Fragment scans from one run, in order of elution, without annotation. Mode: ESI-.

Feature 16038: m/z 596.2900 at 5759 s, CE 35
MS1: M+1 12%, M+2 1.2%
{223.0981, 4};{241.0686, 40};{241.9622, 2};{279.2452, 100};{280.2633, 18}
{315.0807, 37};{316.1290, 3};{415.2748, 49};{416.3475, 7}

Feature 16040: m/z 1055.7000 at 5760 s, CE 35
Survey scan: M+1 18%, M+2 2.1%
{711.6506, 4};{712.6729, 6};{810.5322, 3};{838.5560, 3};{1018.7407, 7}
{1019.8116, 3};{1036.6874, 100};{1037.6451, 31}

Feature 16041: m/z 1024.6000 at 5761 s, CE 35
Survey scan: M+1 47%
{339.3634, 6};{470.4091, 2};{664.6324, 6};{681.6276, 4};{682.5016, 13}
{794.4694, 3};{837.3458, 2};{979.6943, 2};{987.5684, 4};{988.6393, 14}
{1005.7056, 38};{1006.5806, 100}

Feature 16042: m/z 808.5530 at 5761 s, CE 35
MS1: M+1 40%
{279.2495, 100};{528.5441, 3};{546.3962, 11};{547.3719, 5}

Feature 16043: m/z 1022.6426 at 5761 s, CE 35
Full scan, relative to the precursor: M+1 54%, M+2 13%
{339.2656, 11};{452.3091, 8};{680.5448, 16};{681.5738, 8};{778.4517, 7}
{836.5942, 7};{837.5686, 8};{961.6152, 7};{978.6721, 8};{979.7334, 8}
{986.6372, 14};{987.5736, 19};{1004.6548, 100};{1005.6327, 91}

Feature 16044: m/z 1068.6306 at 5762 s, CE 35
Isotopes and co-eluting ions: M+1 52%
{968.5249, 2};{986.6257, 15};{1004.6373, 100};{1032.6265, 4};{1050.5974, 26}
{1053.5872, 6}

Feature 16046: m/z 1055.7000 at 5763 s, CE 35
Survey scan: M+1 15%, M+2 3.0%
{711.6368, 4};{712.6105, 5};{810.5615, 3};{838.5967, 3};{1018.6749, 8}
{1019.6211, 3};{1036.6897, 100};{1037.6582, 33}

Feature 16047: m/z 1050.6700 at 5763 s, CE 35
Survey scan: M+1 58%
{518.5358, 17};{708.6967, 7};{776.4457, 24};{794.7391, 39};{812.6633, 60}
{834.5933, 6};{1006.8562, 7};{1031.6860, 41};{1032.5309, 100}

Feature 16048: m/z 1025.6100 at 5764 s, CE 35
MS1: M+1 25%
{339.3327, 6};{470.3767, 5};{664.5085, 5};{681.8409, 3};{682.5827, 15}
{683.5049, 10};{701.5946, 2};{794.5725, 3};{795.6796, 3};{812.5742, 3}
{988.5942, 14};{989.6001, 14};{1006.5405, 100};{1007.5817, 95}

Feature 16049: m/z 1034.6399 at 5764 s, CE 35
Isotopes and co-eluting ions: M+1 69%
{470.3380, 3};{637.6495, 3};{683.2661, 3};{692.5225, 6};{710.7199, 7}
{776.3419, 8};{790.5197, 7};{794.5978, 87};{798.3289, 2};{812.5133, 62}
{903.4479, 5};{998.6781, 8};{1016.5551, 100}

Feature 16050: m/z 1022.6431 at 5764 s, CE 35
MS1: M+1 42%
{339.3965, 5};{452.4041, 3};{680.5499, 8};{681.5326, 9};{837.3978, 5}
{960.5630, 6};{961.6868, 10};{978.5576, 9};{979.6624, 14};{986.6262, 11}
{987.6456, 18};{1004.6079, 48};{1005.6042, 100};{1006.6599, 4}

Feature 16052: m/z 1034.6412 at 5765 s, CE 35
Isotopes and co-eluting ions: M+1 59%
{452.4512, 5};{470.3070, 4};{683.3174, 2};{692.4867, 4};{768.8972, 2}
{776.6538, 16};{794.5995, 100};{812.5591, 57};{859.6508, 3};{998.5428, 4}
{1016.6436, 94}

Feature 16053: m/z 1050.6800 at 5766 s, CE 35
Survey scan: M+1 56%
{323.3981, 6};{340.8144, 10};{452.4366, 19};{453.4467, 2};{466.3314, 13}
{568.2944, 6};{570.3160, 5};{608.7362, 4};{696.5109, 5};{707.7758, 4}
{794.4846, 67};{812.4055, 100};{996.6188, 8};{1032.2864, 32}

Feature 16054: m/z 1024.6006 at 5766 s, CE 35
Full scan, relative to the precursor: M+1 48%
{339.2810, 6};{340.4026, 2};{470.3098, 5};{682.6187, 16};{683.5125, 12}
{780.5406, 2};{794.5040, 3};{795.5820, 3};{812.4985, 3};{962.5604, 2}
{988.5518, 15};{989.6510, 15};{1006.5857, 89};{1007.5487, 100}

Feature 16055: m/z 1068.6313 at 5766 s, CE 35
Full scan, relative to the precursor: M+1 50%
{968.7322, 3};{986.7003, 15};{1004.7063, 100};{1032.6465, 3};{1049.9254, 8}
{1050.6274, 26};{1053.5920, 7}

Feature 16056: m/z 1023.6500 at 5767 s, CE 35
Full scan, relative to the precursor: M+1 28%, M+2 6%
{339.3986, 4};{637.5602, 3};{680.5306, 14};{681.5174, 8};{836.5662, 3}
{942.6920, 3};{960.6052, 18};{961.6602, 14};{978.6195, 23};{979.7306, 23}
{986.5973, 12};{987.5281, 12};{1004.6180, 83};{1005.6190, 100}

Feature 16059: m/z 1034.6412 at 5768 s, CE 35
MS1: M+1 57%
{452.4425, 7};{470.4995, 5};{692.4736, 7};{776.4564, 7};{790.5367, 3}
{794.4951, 100};{812.5208, 48};{859.4587, 2};{903.6382, 3};{998.6038, 6}
{1016.6226, 82}

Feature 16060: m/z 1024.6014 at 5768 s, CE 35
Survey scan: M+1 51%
{339.3282, 5};{470.3373, 5};{471.3674, 2};{682.3973, 14};{683.4743, 12}
{780.4972, 3};{794.5193, 3};{812.5312, 2};{813.6056, 2};{980.6312, 3}
{988.5715, 10};{989.6180, 16};{1006.5715, 63};{1007.5627, 100}

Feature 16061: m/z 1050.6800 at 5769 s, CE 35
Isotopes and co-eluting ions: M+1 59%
{452.3874, 4};{526.2341, 2};{663.4503, 6};{708.7257, 6};{724.3546, 3}
{776.6505, 15};{794.5150, 100};{806.6395, 2};{811.9977, 3};{812.6041, 77}
{834.2224, 4};{996.5903, 2};{1014.6498, 7};{1032.6821, 67}

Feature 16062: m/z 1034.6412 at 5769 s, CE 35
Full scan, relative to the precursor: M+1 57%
{452.3221, 12};{453.4966, 3};{692.5002, 5};{693.5264, 3};{776.4379, 8}
{777.5015, 9};{791.2600, 4};{794.4835, 62};{795.4725, 88};{812.5669, 43}
{813.5990, 37};{999.6675, 6};{1016.6038, 57};{1017.5642, 100}

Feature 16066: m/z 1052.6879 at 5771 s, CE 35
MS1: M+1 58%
{339.2166, 3};{452.4364, 3};{710.5626, 8};{794.4780, 2};{795.5199, 4}
{808.5276, 3};{813.5923, 3};{818.5737, 3};{836.5300, 4};{854.6135, 2}
{877.7222, 2};{1016.6199, 7};{1034.5723, 100}

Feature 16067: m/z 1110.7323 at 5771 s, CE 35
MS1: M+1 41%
{339.3643, 11};{452.4421, 19};{494.3061, 4};{512.3860, 3};{696.5475, 19}
{794.5254, 4};{866.7456, 2};{908.6332, 8};{926.6984, 7};{1020.7605, 3}
{1074.7285, 5};{1092.7056, 100}

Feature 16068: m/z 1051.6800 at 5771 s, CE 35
{452.4056, 10};{453.4847, 3};{709.5794, 3};{724.7147, 4};{776.9576, 9}
{794.5393, 100};{795.6581, 55};{812.5247, 84};{813.7225, 48};{1015.0640, 16}
{1016.0566, 4};{1032.6255, 29};{1033.6335, 67};{1034.6360, 3}

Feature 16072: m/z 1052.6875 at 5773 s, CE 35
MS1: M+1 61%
{339.2985, 3};{452.4299, 4};{665.4027, 2};{710.5583, 11};{794.5421, 2}
{795.5059, 5};{796.4884, 2};{808.4930, 5};{813.5551, 3};{818.5555, 3}
{836.6488, 4};{877.6445, 2};{1016.6228, 9};{1034.7126, 100}

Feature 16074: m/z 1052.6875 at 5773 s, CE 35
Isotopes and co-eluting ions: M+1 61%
{339.2406, 5};{452.4763, 4};{710.6633, 11};{711.6429, 6};{796.5699, 2}
{808.5023, 6};{809.6471, 3};{818.5876, 3};{836.5642, 5};{837.6207, 3}
{1016.6384, 6};{1017.6775, 9};{1034.6929, 96};{1035.6460, 100}

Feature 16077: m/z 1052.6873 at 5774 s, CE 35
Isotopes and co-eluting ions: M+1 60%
{339.2444, 3};{452.3527, 4};{710.5523, 9};{794.4889, 3};{795.5157, 9}
{796.5900, 2};{808.6519, 4};{812.6025, 3};{813.5631, 7};{818.5657, 3}
{836.5840, 5};{877.6570, 2};{1016.7123, 9};{1034.6184, 100}

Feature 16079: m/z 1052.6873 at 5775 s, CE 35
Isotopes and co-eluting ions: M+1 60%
{339.2509, 4};{452.3662, 5};{453.4864, 3};{710.6243, 10};{711.6069, 8}
{808.5302, 4};{809.5909, 3};{818.4526, 2};{836.5234, 6};{837.5938, 4}
{1016.6304, 6};{1017.6760, 9};{1034.6981, 94};{1035.7131, 100}

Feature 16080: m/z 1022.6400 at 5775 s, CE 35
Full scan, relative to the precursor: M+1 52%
{410.3569, 3};{636.6525, 10};{680.5072, 17};{734.2803, 2};{778.6125, 2}
{796.5011, 3};{942.4810, 5};{960.6454, 36};{978.6042, 45};{986.7032, 15}
{1004.1139, 33};{1004.7222, 100}

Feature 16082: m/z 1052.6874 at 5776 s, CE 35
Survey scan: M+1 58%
{339.2588, 5};{452.3885, 7};{710.5643, 12};{711.5694, 8};{795.6902, 3}
{808.4877, 5};{809.5901, 3};{814.6123, 3};{836.5245, 5};{837.5883, 3}
{1016.6526, 8};{1017.6053, 9};{1034.7061, 96};{1035.6426, 100}

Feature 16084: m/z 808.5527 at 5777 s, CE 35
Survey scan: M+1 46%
{279.3163, 100};{528.3651, 5};{546.4010, 12}

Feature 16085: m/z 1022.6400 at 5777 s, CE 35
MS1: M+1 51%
{297.3156, 2};{410.3792, 3};{636.5343, 6};{680.5176, 17};{734.6746, 3}
{778.3798, 4};{796.4818, 2};{942.6534, 6};{960.6104, 29};{978.6042, 37}
{986.6006, 16};{1003.8831, 11};{1004.6367, 100}

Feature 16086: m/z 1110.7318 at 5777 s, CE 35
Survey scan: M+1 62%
{339.3734, 13};{452.3690, 20};{494.3522, 3};{512.4837, 3};{696.6064, 26}
{794.5897, 2};{866.5099, 3};{908.4293, 11};{926.5684, 5};{1020.7096, 3}
{1038.7207, 2};{1074.7627, 4};{1092.5936, 100}

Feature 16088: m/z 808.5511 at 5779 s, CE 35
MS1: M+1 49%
{279.2487, 100};{528.5306, 3};{546.3759, 16}

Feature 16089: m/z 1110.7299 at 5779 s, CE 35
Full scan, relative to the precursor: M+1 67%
{339.2758, 12};{452.3610, 21};{494.2846, 3};{512.3961, 3};{696.5463, 25}
{794.4858, 3};{908.5657, 11};{926.5979, 6};{1074.6724, 4};{1092.6243, 100}

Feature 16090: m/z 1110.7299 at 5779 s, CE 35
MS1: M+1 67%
{339.2685, 17};{452.4260, 23};{453.4260, 5};{494.3992, 3};{512.4062, 4}
{696.5690, 23};{697.5726, 8};{794.5750, 3};{908.5906, 11};{909.7104, 3}
{926.5806, 7};{1074.6450, 4};{1092.6841, 100};{1093.7339, 54}

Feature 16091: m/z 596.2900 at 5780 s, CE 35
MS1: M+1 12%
{223.1024, 3};{241.0484, 40};{279.2482, 100};{280.2636, 20};{315.0853, 42}
{316.2139, 5};{333.1118, 2};{415.2886, 52};{416.3467, 9}

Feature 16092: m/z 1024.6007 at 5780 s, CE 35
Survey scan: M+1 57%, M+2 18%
{339.3093, 4};{340.3073, 2};{470.3792, 2};{471.3549, 4};{682.6615, 7}
{683.5549, 13};{684.5104, 8};{795.4244, 3};{813.5381, 3};{850.6218, 2}
{989.6221, 14};{990.6570, 10};{1007.5741, 100};{1008.5544, 60}

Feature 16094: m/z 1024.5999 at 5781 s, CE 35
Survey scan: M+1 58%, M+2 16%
{339.3497, 6};{470.4328, 5};{682.5551, 13};{683.4062, 3};{794.4613, 4}
{812.5284, 3};{979.6383, 2};{988.0179, 3};{988.6908, 16};{1006.4830, 100}

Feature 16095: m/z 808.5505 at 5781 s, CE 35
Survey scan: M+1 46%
{279.2637, 100};{528.4474, 3};{546.4529, 15}

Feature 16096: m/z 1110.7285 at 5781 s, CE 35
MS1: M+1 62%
{339.2811, 18};{452.3905, 26};{453.4645, 6};{494.4126, 4};{512.4143, 4}
{696.5378, 30};{697.5612, 10};{794.5330, 4};{908.5850, 13};{909.5798, 6}
{926.5980, 6};{1074.6384, 5};{1092.6515, 100};{1093.7039, 64}

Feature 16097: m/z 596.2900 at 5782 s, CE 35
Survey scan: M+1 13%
{223.0545, 3};{241.0540, 35};{242.1005, 3};{279.2483, 100};{280.2241, 23}
{315.0635, 40};{316.0667, 3};{415.2755, 49};{416.2847, 9}

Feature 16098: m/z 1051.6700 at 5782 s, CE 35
{452.4499, 2};{568.3586, 3};{776.5695, 6};{777.5312, 3};{794.5348, 100}
{795.4769, 88};{812.5089, 83};{813.5253, 65};{1032.6040, 19};{1033.5928, 27}

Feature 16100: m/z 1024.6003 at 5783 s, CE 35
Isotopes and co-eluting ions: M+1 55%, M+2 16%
{339.2541, 5};{470.3631, 5};{682.4881, 14};{683.5172, 2};{794.5045, 3}
{812.5144, 4};{849.5714, 2};{988.0449, 3};{988.6663, 15};{1006.5100, 100}

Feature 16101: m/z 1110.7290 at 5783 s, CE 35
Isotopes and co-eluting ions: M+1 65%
{339.2595, 20};{452.3793, 27};{453.3704, 6};{494.2998, 4};{512.3874, 4}
{696.5418, 29};{697.5415, 10};{794.4537, 4};{908.6262, 10};{909.5413, 7}
{926.5511, 6};{1074.6720, 4};{1092.6267, 100};{1093.6873, 66}

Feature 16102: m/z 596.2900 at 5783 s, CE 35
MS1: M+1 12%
{222.9659, 3};{241.0790, 37};{242.0656, 3};{279.2498, 100};{280.1958, 22}
{315.0801, 43};{316.1545, 5};{415.2750, 53};{416.3589, 6};{433.2924, 2}

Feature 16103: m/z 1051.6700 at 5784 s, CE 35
{452.4189, 2};{776.5486, 4};{777.5698, 2};{794.5535, 100};{795.5121, 55}
{812.5311, 83};{813.5553, 38};{1032.5591, 22};{1033.5704, 16}

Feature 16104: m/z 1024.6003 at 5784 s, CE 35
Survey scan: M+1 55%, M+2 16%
{339.2735, 4};{470.3824, 3};{471.3624, 3};{682.5150, 6};{683.5210, 13}
{684.5222, 6};{795.5050, 3};{813.5580, 2};{989.5864, 16};{990.6777, 7}
{1007.5842, 100};{1008.5530, 41}

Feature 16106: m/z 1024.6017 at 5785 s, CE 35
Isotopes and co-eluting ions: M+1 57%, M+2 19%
{339.2257, 6};{470.3436, 6};{682.4810, 18};{683.5908, 3};{794.3866, 4}
{812.6094, 3};{988.5928, 21};{1006.5276, 100}

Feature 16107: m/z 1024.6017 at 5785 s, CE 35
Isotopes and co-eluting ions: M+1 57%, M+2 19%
{339.3018, 4};{470.3871, 3};{471.3976, 2};{682.5410, 6};{683.5734, 13}
{684.4910, 6};{795.5065, 3};{989.6346, 15};{990.5708, 7};{1007.5870, 100}
{1008.5885, 39}

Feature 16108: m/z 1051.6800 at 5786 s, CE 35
{452.3931, 2};{470.5182, 2};{776.5090, 5};{777.4771, 4};{794.5088, 100}
{795.5825, 83};{812.5275, 90};{813.5267, 65};{1032.6289, 21};{1033.6311, 25}

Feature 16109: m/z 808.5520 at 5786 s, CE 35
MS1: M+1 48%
{279.2664, 100};{280.2963, 13};{528.3606, 3};{546.3628, 13};{547.5139, 4}

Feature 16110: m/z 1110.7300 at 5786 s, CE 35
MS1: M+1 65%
{339.2628, 8};{340.2465, 4};{452.3745, 12};{453.3775, 8};{494.4246, 2}
{696.7096, 11};{697.5820, 15};{698.5820, 3};{908.7122, 3};{909.5491, 8}
{927.7329, 4};{1075.6853, 4};{1093.6345, 100};{1094.6567, 27}

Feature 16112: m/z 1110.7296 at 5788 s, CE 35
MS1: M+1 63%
{339.2770, 10};{340.2354, 5};{452.3553, 13};{453.3697, 11};{696.5892, 11}
{697.5154, 18};{698.6096, 5};{908.6527, 3};{909.5857, 7};{910.5464, 3}
{927.6349, 5};{1075.6920, 4};{1093.6211, 100};{1094.7731, 34}

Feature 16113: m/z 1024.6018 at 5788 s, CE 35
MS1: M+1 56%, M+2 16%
{339.2752, 6};{340.3879, 3};{470.4135, 3};{471.5235, 3};{682.6341, 7}
{683.5734, 16};{684.5407, 11};{795.5128, 3};{796.4989, 3};{813.6791, 3}
{989.5466, 13};{990.5682, 19};{1007.6031, 93};{1008.5748, 100}

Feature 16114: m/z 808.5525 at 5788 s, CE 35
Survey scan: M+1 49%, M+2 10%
{279.2220, 100};{280.2731, 17};{528.4112, 3};{546.3828, 17};{547.4747, 3}

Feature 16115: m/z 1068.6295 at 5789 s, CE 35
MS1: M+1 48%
{726.5074, 2};{968.6311, 3};{977.3673, 2};{986.6075, 16};{1004.7109, 100}
{1032.5522, 6};{1049.8032, 12};{1050.6196, 26};{1053.6228, 4}

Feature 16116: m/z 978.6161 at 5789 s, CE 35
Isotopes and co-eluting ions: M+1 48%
{339.3459, 6};{452.3613, 5};{650.5341, 7};{664.6304, 13};{748.3077, 2}
{942.6000, 16};{960.5936, 100}

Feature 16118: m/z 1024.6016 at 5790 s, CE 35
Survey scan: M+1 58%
{339.3537, 6};{470.3121, 6};{682.4956, 15};{683.5173, 11};{780.3289, 3}
{794.4618, 3};{795.5503, 2};{812.5372, 4};{849.4961, 3};{988.5953, 15}
{989.6548, 11};{1006.5869, 100};{1007.5684, 64}

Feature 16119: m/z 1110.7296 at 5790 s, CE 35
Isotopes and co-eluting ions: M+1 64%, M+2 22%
{339.3264, 11};{340.3095, 5};{452.2682, 11};{453.3864, 11};{696.5917, 10}
{697.5519, 16};{698.5568, 4};{908.4503, 3};{909.5115, 11};{927.4846, 4}
{1039.6256, 3};{1075.6257, 5};{1093.6824, 100};{1094.6718, 29}

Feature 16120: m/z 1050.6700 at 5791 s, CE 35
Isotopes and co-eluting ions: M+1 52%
{339.4055, 2};{452.4563, 2};{708.5094, 2};{776.5699, 6};{794.5861, 100}
{806.3988, 2};{812.5010, 74};{1014.4617, 4};{1032.5377, 41}

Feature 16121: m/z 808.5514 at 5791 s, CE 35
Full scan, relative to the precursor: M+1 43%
{279.2704, 100};{280.3069, 14};{528.4156, 3};{546.3656, 17};{547.3658, 4}

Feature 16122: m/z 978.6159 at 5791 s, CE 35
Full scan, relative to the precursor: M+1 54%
{339.2327, 5};{452.4020, 5};{650.5684, 8};{664.5433, 10};{748.4378, 2}
{762.4998, 2};{942.5754, 14};{960.5745, 100}

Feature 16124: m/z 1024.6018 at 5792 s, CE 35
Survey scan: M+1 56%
{339.3158, 6};{470.3384, 6};{471.3865, 2};{682.5392, 17};{683.4905, 10}
{794.4620, 3};{795.5671, 2};{812.5317, 3};{813.4984, 2};{988.5883, 16}
{989.6759, 13};{1006.5735, 100};{1007.5886, 73}

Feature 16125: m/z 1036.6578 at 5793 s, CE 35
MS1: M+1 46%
{323.2544, 4};{338.3908, 3};{339.3722, 2};{451.3610, 2};{452.4109, 3}
{468.4010, 3};{677.5148, 11};{694.6342, 18};{792.5027, 5};{999.9987, 2}
{1000.7589, 15};{1017.8535, 19};{1018.6490, 100}

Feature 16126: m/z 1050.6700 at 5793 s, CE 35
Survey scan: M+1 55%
{339.2646, 2};{452.4526, 2};{466.3839, 4};{692.6739, 4};{708.7833, 3}
{776.3908, 4};{794.4926, 100};{812.5839, 88};{827.5840, 3};{1014.6622, 5}
{1032.0269, 25};{1032.7821, 46}

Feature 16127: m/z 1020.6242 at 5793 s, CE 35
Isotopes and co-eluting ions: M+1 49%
{452.3773, 8};{470.4332, 3};{692.4202, 6};{762.5029, 7};{780.4688, 100}
{790.5037, 2};{798.5621, 37};{808.5886, 3};{984.6293, 5};{1002.6002, 91}

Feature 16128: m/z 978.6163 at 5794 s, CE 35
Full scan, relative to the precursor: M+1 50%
{339.2542, 5};{452.4254, 5};{650.5246, 11};{664.5100, 6};{748.4018, 2}
{942.5405, 14};{960.5757, 100}

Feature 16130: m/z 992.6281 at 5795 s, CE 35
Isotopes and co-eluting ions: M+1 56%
{339.2719, 5};{452.4186, 5};{650.5513, 20};{776.4567, 3};{794.5995, 3}
{817.5952, 2};{956.6753, 14};{974.5869, 100}

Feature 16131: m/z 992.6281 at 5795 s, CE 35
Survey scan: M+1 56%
{323.3472, 2};{339.2714, 6};{452.4734, 5};{650.5656, 21};{651.6099, 8}
{665.5240, 2};{748.3226, 3};{776.5400, 2};{794.6016, 4};{817.5338, 3}
{956.6033, 13};{957.7626, 8};{974.5873, 100};{975.6068, 50}

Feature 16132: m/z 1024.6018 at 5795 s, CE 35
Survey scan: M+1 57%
{339.3789, 5};{340.3076, 2};{470.3086, 6};{471.3989, 2};{682.4410, 16}
{683.4916, 15};{794.4464, 3};{795.4945, 3};{812.5466, 3};{988.6254, 11}
{989.6976, 16};{1006.0243, 5};{1006.6265, 72};{1007.5699, 100}

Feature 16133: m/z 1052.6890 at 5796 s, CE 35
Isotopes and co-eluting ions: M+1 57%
{339.2424, 5};{452.4325, 6};{682.5085, 3};{710.5367, 7};{794.4285, 3}
{808.5851, 3};{813.6002, 3};{818.5552, 2};{836.4910, 4};{1016.7974, 7}
{1034.5835, 100}

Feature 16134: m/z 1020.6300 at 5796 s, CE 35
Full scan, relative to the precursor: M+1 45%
{452.3667, 6};{470.3485, 5};{568.2733, 2};{692.5846, 4};{762.4260, 9}
{780.4834, 96};{790.3636, 4};{798.5020, 47};{859.3773, 2};{984.6318, 6}
{1002.5552, 100}

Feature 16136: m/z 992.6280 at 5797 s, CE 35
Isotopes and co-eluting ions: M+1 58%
{323.2119, 2};{339.3015, 6};{452.3311, 5};{650.5176, 17};{665.5636, 3}
{776.5402, 3};{794.5210, 4};{956.6493, 14};{974.5825, 100}

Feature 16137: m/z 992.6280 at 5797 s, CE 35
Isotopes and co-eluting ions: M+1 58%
{339.2420, 7};{452.3978, 6};{650.5531, 22};{651.6486, 8};{665.4623, 3}
{748.4497, 2};{776.5779, 3};{794.5326, 3};{817.5688, 2};{956.5371, 13}
{957.6229, 8};{974.6121, 100};{975.6057, 53}

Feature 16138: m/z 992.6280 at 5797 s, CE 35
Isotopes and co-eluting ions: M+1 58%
{339.2438, 3};{452.3655, 3};{453.3653, 2};{650.5580, 6};{651.5646, 14}
{652.6780, 3};{777.5380, 2};{818.6340, 2};{957.6185, 13};{958.6169, 3}
{975.6187, 100};{976.5796, 28}

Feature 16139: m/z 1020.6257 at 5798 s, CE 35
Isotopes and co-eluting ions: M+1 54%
{452.3877, 8};{470.4399, 5};{692.5531, 6};{762.5784, 11};{780.4880, 100}
{790.4116, 3};{798.5082, 45};{859.4525, 2};{984.5520, 4};{1002.5608, 88}

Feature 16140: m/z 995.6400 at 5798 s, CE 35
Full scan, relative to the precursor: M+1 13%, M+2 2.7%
{339.2764, 2};{340.3138, 2};{453.4136, 2};{650.6000, 3};{651.5776, 7}
{652.5471, 11};{958.6389, 11};{959.6954, 4};{976.6082, 100};{977.6119, 25}

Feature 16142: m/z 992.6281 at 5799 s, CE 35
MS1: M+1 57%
{339.3271, 5};{452.4254, 5};{650.5276, 20};{665.5204, 3};{776.5531, 3}
{794.5181, 3};{817.6703, 2};{956.7437, 14};{974.6198, 100}

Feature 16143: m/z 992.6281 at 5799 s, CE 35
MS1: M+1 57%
{339.2742, 5};{452.3615, 5};{650.5065, 21};{651.6244, 7};{665.4581, 3}
{748.2810, 2};{776.4907, 2};{794.5461, 3};{817.5952, 2};{956.6223, 13}
{957.6306, 7};{974.5568, 100};{975.5952, 49}

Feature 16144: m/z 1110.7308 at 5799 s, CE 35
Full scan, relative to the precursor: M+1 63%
{321.3154, 2};{339.2998, 15};{452.4266, 24};{494.2866, 3};{512.3524, 3}
{696.5870, 27};{794.5057, 4};{866.5852, 2};{908.5475, 11};{926.5969, 6}
{1020.6755, 3};{1074.6987, 6};{1091.9597, 11};{1092.6772, 100}

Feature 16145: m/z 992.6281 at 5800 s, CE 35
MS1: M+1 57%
{339.3440, 2};{452.4655, 2};{453.3969, 3};{650.5359, 7};{651.5312, 13}
{652.6590, 4};{795.5616, 3};{957.6226, 12};{958.5869, 6};{975.6167, 100}
{976.6855, 31}

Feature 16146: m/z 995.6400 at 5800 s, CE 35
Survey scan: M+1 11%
{339.2434, 2};{340.3434, 2};{453.4987, 2};{650.5884, 3};{651.5414, 8}
{652.5125, 10};{958.5612, 13};{959.5682, 3};{976.6011, 100};{977.6016, 23}

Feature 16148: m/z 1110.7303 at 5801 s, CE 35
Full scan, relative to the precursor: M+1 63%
{339.2446, 16};{452.3528, 26};{494.3517, 2};{512.3878, 3};{696.5562, 23}
{794.5510, 3};{866.6456, 3};{908.5145, 13};{926.6309, 6};{1020.5682, 3}
{1038.7335, 3};{1074.6287, 5};{1091.9998, 14};{1092.6606, 100}

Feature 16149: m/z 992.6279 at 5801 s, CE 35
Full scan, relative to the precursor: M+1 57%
{339.3111, 3};{452.3949, 3};{453.4049, 2};{650.5582, 7};{651.5690, 14}
{652.5415, 3};{666.6083, 2};{777.5175, 2};{795.5449, 2};{818.6212, 3}
{957.6394, 14};{958.7194, 4};{975.6216, 100};{976.5939, 27}

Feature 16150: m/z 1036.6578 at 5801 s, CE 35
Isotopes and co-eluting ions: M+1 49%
{323.2519, 3};{338.2807, 3};{451.4437, 2};{468.4066, 4};{677.5421, 12}
{681.4791, 2};{694.5481, 20};{792.5897, 3};{810.5752, 2};{861.8033, 2}
{1000.6357, 18};{1018.0226, 11};{1018.6584, 100}

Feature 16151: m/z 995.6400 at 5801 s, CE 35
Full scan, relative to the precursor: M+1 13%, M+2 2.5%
{339.3198, 3};{340.3431, 2};{453.4084, 2};{650.5059, 3};{651.5497, 8}
{652.5768, 10};{958.6283, 13};{959.6492, 3};{976.5873, 100};{977.6116, 21}

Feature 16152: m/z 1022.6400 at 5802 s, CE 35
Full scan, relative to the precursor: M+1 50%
{680.5636, 8};{763.4559, 5};{780.4363, 17};{781.5027, 50};{782.5271, 17}
{798.4974, 8};{799.5544, 26};{800.6395, 5};{942.6743, 9};{960.6078, 26}
{978.6294, 24};{986.6321, 16};{1003.5549, 55};{1004.6609, 100}

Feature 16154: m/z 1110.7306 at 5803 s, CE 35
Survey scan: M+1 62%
{339.2628, 16};{452.3513, 27};{494.4171, 4};{512.5064, 4};{696.5362, 30}
{697.6014, 4};{794.3663, 4};{908.6163, 12};{926.6888, 8};{1020.7550, 3}
{1038.6790, 2};{1074.7784, 5};{1092.1042, 38};{1092.7251, 100}

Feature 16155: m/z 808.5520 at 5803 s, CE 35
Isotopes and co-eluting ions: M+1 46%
{279.3099, 100};{528.3241, 3};{546.4620, 16}

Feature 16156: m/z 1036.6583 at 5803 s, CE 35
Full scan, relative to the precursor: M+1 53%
{323.2096, 3};{338.3390, 2};{468.4217, 5};{677.6260, 11};{694.5599, 16}
{792.5695, 5};{1000.5492, 13};{1018.5530, 100}

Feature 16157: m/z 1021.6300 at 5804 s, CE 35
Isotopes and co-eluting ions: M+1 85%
{452.3806, 8};{470.3658, 4};{692.5431, 5};{693.5564, 5};{762.4592, 10}
{763.5829, 10};{780.4735, 89};{781.4994, 99};{791.4758, 4};{798.5251, 48}
{799.5726, 44};{985.6816, 4};{1002.6190, 53};{1003.6882, 100}

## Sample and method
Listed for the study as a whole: food metagenome, blank sample
Instrument: LTQ-FT (Thermo Fisher Scientific)
Sample: organism: food metagenome; food: Natto
Title: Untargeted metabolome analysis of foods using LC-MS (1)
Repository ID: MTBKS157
